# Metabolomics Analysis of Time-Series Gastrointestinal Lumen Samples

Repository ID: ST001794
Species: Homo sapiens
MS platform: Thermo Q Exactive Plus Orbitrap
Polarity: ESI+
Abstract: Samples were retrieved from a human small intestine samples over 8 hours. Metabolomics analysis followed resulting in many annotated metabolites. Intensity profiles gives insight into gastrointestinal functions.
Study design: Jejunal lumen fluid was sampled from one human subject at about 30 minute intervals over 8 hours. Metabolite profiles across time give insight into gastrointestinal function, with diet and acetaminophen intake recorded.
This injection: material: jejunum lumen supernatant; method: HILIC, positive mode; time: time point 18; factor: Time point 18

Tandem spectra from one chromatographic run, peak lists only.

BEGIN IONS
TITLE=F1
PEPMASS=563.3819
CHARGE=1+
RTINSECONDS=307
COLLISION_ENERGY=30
114.0664 100
END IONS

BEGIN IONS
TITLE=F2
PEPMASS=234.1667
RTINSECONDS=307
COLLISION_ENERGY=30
117.0853 100
118.0894 69
END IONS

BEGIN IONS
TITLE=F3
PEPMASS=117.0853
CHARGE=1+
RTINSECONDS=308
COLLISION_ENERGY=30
117.0853 100
89.0903 10
107.1012 2
75.0635 1
END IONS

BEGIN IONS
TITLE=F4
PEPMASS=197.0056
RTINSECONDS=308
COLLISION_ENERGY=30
84.0447 100
179.1631 93
END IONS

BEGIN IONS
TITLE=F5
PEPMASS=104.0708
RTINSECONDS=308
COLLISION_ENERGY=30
62.9293 100
104.0705 4
END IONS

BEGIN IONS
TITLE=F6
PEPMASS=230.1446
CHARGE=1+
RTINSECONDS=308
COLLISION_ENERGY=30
114.0665 100
117.0853 94
END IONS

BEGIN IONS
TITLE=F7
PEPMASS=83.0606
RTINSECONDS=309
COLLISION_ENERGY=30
83.0606 100
56.0499 2
END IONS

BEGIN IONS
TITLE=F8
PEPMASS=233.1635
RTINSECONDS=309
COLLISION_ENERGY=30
117.0853 100
160.0239 2
END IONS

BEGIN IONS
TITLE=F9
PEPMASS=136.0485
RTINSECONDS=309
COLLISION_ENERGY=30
121.0885 100
136.0492 79
105.8467 72
END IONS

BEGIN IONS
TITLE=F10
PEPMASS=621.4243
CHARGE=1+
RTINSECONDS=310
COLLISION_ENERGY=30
114.0665 100
END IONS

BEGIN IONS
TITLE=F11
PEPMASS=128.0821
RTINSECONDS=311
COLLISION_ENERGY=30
128.0822 100
57.0450 8
END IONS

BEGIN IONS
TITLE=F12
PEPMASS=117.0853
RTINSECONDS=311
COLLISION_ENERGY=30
117.0853 100
89.0904 10
75.0636 1
107.1010 1
END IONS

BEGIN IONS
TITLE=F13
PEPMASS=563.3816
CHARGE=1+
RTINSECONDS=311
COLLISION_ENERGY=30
114.0665 100
196.6866 3
END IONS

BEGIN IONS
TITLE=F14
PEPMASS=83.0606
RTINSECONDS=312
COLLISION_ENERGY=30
83.0605 100
56.0499 2
END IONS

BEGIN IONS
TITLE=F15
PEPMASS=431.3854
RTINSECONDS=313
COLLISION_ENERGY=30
95.0857 100
81.0701 86
331.9151 82
413.2880 72
145.1020 71
109.1012 67
137.0990 64
344.2864 64
82.9686 58
163.1491 54
323.0168 53
END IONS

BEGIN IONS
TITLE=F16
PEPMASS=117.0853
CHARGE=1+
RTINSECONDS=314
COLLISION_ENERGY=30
117.0853 100
89.0903 9
107.1011 3
END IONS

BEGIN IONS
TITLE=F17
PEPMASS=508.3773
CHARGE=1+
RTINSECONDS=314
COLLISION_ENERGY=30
59.0607 100
454.3329 7
END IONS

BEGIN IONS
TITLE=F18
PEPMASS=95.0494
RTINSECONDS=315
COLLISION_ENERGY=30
95.0495 100
67.0545 32
END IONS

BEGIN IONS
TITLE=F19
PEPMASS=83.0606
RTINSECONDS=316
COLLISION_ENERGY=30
83.0606 100
56.0499 2
END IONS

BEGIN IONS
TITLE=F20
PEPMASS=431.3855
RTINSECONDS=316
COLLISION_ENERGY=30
81.0701 100
95.0856 97
413.2919 96
107.0861 55
203.7899 52
404.3172 50
175.1482 49
END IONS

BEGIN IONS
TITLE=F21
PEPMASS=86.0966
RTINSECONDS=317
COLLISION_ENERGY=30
86.0966 100
69.0701 7
END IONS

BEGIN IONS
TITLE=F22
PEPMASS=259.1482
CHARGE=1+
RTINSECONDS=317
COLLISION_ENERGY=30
130.0502 100
145.4091 28
234.8276 28
194.0240 27
52.1619 25
63.7349 22
63.4964 21
END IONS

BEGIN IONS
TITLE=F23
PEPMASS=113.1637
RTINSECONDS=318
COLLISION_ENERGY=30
70.0652 100
96.0808 75
51.9420 18
50.0403 17
END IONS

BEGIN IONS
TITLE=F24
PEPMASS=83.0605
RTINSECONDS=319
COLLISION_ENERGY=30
83.0606 100
56.0499 2
END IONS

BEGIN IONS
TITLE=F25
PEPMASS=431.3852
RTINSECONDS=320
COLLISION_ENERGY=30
95.0858 100
81.0703 98
151.0765 86
401.7628 79
152.8618 75
127.1015 70
67.0544 66
END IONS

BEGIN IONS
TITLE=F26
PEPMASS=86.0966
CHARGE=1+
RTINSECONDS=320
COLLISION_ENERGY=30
86.0966 100
69.0701 7
END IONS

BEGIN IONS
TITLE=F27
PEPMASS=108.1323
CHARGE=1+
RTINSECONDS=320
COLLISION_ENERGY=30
108.1324 100
60.0811 12
61.0874 7
58.0654 2
END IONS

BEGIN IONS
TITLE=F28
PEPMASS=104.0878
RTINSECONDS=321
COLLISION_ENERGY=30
60.0811 100
58.0654 8
59.0734 2
END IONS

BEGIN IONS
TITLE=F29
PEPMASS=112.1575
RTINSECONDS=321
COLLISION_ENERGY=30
81.1096 100
93.9397 92
94.9928 91
END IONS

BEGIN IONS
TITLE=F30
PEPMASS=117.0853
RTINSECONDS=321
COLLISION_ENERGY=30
117.0853 100
89.0904 11
75.0749 2
65.9285 2
END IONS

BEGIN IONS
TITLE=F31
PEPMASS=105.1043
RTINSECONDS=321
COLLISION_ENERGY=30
61.0845 100
60.0811 71
59.0689 6
58.0654 5
END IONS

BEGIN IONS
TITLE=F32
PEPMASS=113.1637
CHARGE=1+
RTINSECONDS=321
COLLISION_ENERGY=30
113.1637 100
69.1375 25
66.1157 1
END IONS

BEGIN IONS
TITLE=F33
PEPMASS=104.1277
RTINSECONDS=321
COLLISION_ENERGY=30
60.0811 100
58.0655 7
59.0733 3
END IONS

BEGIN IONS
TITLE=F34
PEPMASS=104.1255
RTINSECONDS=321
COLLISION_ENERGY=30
60.0811 100
58.0655 9
104.1278 3
59.0734 2
END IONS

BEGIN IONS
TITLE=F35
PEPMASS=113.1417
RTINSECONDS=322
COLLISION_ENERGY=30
69.1375 100
113.1450 4
END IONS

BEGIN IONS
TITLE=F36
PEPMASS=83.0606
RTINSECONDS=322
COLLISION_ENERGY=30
83.0605 100
56.0498 2
END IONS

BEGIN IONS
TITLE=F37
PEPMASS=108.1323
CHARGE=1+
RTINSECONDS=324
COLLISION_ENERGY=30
108.1323 100
60.0811 12
61.0874 7
58.0656 2
59.0734 1
END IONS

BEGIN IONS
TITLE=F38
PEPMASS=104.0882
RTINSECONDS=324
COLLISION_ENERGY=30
60.0811 100
58.0654 8
END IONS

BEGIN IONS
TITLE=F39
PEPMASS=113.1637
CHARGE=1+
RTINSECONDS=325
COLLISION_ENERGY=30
113.1637 100
69.1375 25
66.1156 1
END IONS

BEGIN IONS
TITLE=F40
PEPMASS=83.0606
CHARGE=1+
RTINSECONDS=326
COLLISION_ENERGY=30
83.0605 100
56.0498 2
END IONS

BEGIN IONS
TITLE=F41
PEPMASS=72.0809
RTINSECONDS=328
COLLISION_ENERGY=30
72.0810 100
55.0547 1
END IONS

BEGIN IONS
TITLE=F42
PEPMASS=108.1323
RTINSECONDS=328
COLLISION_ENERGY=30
108.1323 100
60.0811 10
61.0874 7
55.0072 2
71.8987 2
END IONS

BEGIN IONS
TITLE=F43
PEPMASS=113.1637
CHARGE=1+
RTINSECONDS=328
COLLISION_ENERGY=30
96.0812 100
70.0653 91
END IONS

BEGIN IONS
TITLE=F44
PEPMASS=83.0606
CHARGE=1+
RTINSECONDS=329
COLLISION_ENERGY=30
83.0605 100
56.0499 2
END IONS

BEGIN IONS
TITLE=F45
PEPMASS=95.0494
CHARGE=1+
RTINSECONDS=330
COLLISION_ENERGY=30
95.0493 100
67.0545 20
END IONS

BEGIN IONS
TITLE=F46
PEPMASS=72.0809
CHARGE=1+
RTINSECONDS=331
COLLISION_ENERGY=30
72.0809 100
55.0546 1
END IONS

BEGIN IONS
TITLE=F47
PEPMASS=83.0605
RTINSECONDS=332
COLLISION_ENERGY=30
83.0606 100
56.0499 2
END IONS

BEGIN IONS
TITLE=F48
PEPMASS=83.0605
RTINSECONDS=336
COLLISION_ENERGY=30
83.0605 100
56.0498 2
END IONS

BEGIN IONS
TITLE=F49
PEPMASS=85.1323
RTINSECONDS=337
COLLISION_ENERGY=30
68.1297 100
66.1156 47
85.1324 45
END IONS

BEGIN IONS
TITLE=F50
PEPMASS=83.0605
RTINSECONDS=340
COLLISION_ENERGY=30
83.0605 100
56.0499 2
END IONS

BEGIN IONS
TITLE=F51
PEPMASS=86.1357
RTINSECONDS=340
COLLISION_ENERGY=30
69.0701 100
62.0014 79
54.9763 78
58.0652 72
END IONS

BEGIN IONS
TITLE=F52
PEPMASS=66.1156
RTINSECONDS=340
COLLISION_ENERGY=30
66.1156 100
62.0874 2
END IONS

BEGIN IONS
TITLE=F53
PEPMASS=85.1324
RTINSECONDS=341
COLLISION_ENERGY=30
68.1297 100
66.1156 48
85.1324 47
END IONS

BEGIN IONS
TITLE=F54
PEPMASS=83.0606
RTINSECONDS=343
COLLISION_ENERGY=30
83.0605 100
56.0499 2
END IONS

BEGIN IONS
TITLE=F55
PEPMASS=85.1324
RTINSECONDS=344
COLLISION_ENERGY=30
68.1297 100
66.1156 46
85.1324 46
END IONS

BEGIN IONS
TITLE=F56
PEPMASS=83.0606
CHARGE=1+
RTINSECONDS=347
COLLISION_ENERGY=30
83.0605 100
56.0499 2
END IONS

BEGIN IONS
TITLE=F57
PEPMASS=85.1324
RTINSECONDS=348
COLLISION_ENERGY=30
68.1297 100
66.1156 45
85.1324 45
END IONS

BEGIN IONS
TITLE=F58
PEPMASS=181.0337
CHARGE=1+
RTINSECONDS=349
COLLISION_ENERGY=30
181.0331 100
123.0804 47
68.0652 16
121.9132 13
END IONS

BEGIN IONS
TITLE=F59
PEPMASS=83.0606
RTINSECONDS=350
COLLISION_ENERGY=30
83.0606 100
56.0499 2
END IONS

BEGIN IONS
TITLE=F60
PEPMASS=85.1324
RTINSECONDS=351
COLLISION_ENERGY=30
68.1297 100
85.1324 49
66.1156 46
END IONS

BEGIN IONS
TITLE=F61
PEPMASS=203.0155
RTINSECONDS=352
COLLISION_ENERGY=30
87.9771 100
203.0154 71
105.0038 63
142.9831 35
160.0101 7
END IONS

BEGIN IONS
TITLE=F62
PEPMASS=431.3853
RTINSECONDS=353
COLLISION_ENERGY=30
159.8511 100
141.1750 97
126.1169 92
139.0280 82
END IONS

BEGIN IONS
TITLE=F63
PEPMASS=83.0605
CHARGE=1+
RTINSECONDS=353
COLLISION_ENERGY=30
83.0605 100
56.0499 2
END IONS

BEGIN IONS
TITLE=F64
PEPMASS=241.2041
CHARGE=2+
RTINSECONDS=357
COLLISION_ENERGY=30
58.0655 100
342.2648 62
241.2043 60
123.1171 30
81.0701 13
140.1438 8
343.2689 6
84.0809 6
464.3749 3
67.0545 2
END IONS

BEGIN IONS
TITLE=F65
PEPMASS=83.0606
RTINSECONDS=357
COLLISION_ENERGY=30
83.0606 100
56.0499 2
END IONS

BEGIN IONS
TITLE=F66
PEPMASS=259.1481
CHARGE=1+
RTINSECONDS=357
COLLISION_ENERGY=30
197.2039 100
197.1811 55
120.9120 25
66.6035 23
54.4897 21
END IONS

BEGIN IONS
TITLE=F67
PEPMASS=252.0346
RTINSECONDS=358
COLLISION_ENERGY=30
235.0082 100
106.0310 4
139.1494 3
126.0555 3
END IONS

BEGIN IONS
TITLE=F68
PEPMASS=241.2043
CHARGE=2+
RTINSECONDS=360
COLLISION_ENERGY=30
58.0655 100
241.2043 65
342.2646 52
123.1172 28
81.0700 7
199.8884 7
140.1433 5
343.2677 4
217.7382 3
84.0810 3
150.5549 3
365.8460 3
101.1245 3
236.6883 3
END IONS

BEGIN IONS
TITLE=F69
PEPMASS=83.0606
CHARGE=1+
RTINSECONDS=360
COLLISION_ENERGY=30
83.0605 100
56.0499 2
END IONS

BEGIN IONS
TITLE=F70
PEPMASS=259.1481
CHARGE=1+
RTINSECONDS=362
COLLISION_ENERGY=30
81.3004 100
250.5600 89
216.6633 81
72.0751 78
END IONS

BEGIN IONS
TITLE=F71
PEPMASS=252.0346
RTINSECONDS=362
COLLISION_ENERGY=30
235.0079 100
200.6804 4
179.8467 3
132.0726 3
160.2748 3
61.2890 3
END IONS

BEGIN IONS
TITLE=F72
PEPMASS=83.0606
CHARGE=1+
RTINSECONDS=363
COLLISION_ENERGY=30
83.0606 100
56.0498 2
END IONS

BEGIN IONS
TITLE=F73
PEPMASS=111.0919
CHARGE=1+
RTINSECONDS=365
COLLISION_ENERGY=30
111.0920 100
70.0654 23
END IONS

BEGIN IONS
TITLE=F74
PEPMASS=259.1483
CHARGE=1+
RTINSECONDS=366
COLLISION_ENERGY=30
50.9136 100
97.7415 95
88.3286 90
99.6532 90
END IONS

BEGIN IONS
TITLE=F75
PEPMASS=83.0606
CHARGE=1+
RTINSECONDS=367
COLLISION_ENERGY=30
83.0606 100
56.0499 2
END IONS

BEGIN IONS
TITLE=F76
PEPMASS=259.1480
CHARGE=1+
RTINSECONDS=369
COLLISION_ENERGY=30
201.4934 100
163.8250 70
53.2815 69
58.7786 67
194.7722 65
105.3497 65
71.4160 59
53.1776 56
89.5152 54
56.3883 54
67.2726 51
END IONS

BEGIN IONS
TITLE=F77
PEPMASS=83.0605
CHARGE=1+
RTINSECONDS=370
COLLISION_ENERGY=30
83.0605 100
56.0498 2
END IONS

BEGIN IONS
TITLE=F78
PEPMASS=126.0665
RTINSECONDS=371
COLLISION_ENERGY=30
126.0664 100
109.0398 8
62.2305 2
69.0453 2
92.2207 2
52.7842 1
50.4533 1
65.5918 1
END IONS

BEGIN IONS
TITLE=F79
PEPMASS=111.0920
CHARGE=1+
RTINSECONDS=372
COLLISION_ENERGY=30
111.0919 100
70.0653 23
END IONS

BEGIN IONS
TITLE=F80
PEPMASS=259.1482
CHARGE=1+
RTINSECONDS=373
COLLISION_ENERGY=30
189.7039 100
178.9681 94
109.5343 92
88.1435 86
126.0980 78
END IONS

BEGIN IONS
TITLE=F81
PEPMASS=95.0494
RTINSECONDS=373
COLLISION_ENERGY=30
95.0493 100
67.0546 23
END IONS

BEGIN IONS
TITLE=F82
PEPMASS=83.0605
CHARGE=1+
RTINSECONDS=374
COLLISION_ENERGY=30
83.0605 100
56.0499 2
END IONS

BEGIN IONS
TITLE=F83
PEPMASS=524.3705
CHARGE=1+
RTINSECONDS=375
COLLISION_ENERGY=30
59.0607 100
END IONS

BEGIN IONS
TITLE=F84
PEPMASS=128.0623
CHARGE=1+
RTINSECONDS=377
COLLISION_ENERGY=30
128.0623 100
57.5974 1
75.1297 1
120.3774 1
END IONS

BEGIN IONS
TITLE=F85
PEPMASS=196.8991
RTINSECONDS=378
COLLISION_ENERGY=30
155.0860 100
182.1095 94
169.1016 91
END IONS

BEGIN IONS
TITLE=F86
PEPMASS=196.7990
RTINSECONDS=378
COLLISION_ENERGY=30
95.0857 100
84.0447 93
81.0700 85
155.0857 63
182.1089 49
83.0859 43
67.0544 39
169.1011 38
84.0809 37
END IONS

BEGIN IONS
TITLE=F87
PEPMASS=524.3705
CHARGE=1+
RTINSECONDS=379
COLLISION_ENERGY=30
59.0607 100
END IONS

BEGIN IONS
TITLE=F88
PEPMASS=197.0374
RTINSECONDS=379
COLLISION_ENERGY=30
182.1084 100
155.0857 95
169.1015 91
END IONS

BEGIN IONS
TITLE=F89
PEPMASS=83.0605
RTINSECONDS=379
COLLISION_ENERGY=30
83.0605 100
56.0497 2
END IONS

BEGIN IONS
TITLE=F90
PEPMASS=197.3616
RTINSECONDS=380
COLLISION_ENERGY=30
197.1735 100
197.1319 3
197.2175 1
END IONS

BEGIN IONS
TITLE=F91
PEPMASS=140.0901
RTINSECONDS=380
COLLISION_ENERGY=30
140.0901 100
97.0842 8
113.0792 2
END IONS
